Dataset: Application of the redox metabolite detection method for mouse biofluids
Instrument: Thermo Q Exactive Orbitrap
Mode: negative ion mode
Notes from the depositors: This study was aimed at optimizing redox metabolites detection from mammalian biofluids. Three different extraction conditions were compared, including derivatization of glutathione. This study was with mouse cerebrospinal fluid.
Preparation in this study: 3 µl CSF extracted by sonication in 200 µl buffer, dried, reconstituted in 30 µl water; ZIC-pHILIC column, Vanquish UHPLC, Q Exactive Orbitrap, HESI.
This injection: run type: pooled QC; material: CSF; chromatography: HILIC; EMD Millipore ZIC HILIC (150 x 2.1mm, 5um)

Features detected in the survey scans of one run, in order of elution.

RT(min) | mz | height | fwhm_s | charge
9.91 | 286.919 | 1.4e5 | 75 | -
9.91 | 229.987 | 1.1e5 | 3 | -
9.91 | 376.042 | 8.3e4 | 4 | 1
9.91 | 321.985 | 7.2e4 | 3 | -
9.91 | 154.015 | 7.0e4 | 29 | -
9.91 | 305.052 | 6.9e4 | 8 | -
9.91 | 416.947 | 6.9e4 | 4 | -
9.91 | 304.068 | 6.1e4 | 9 | -
9.91 | 252.994 | 6.1e4 | 19 | -
9.91 | 213.186 | 5.7e4 | 61 | -
9.91 | 135.045 | 5.1e4 | 35 | -
9.91 | 220.147 | 4.6e4 | 6 | -
9.91 | 275.013 | 4.1e4 | 5 | -
9.91 | 228.997 | 3.8e4 | 6 | -
9.91 | 219.034 | 3.6e4 | 9 | -
9.91 | 398.956 | 3.6e4 | 3 | -
9.93 | 117.019 | 3.6e5 | 48 | -
9.93 | 130.023 | 3.0e5 | 11 | -
9.93 | 311.169 | 2.3e5 | 7 | 1
9.93 | 171.006 | 1.6e5 | 13 | -
9.93 | 297.153 | 6.3e4 | 3 | -
9.93 | 174.089 | 4.7e4 | 14 | -
9.93 | 235.121 | 4.4e4 | 11 | -
9.93 | 94.993 | 3.8e4 | 29 | -
9.93 | 297.244 | 3.5e4 | 6 | -
9.93 | 323.062 | 3.5e4 | 11 | -
9.96 | 146.018 | 5.0e4 | 29 | -
9.96 | 179.056 | 4.2e4 | 17 | -
9.96 | 291.083 | 3.4e4 | 13 | -
9.96 | 243.480 | 3.3e4 | 3 | -
9.98 | 227.961 | 6.1e4 | 24 | -
9.98 | 147.023 | 5.1e4 | 10 | -
9.98 | 93.001 | 4.9e4 | 53 | -
10.00 | 381.981 | 9.2e4 | 36 | 1
10.02 | 169.992 | 6.1e5 | 8 | -
10.02 | 138.986 | 4.4e5 | 8 | -
10.02 | 586.993 | 4.3e5 | 4 | 1
10.02 | 426.938 | 4.3e5 | 4 | 1
10.02 | 260.993 | 4.0e5 | 4 | 1
10.02 | 218.031 | 3.7e5 | 37 | -
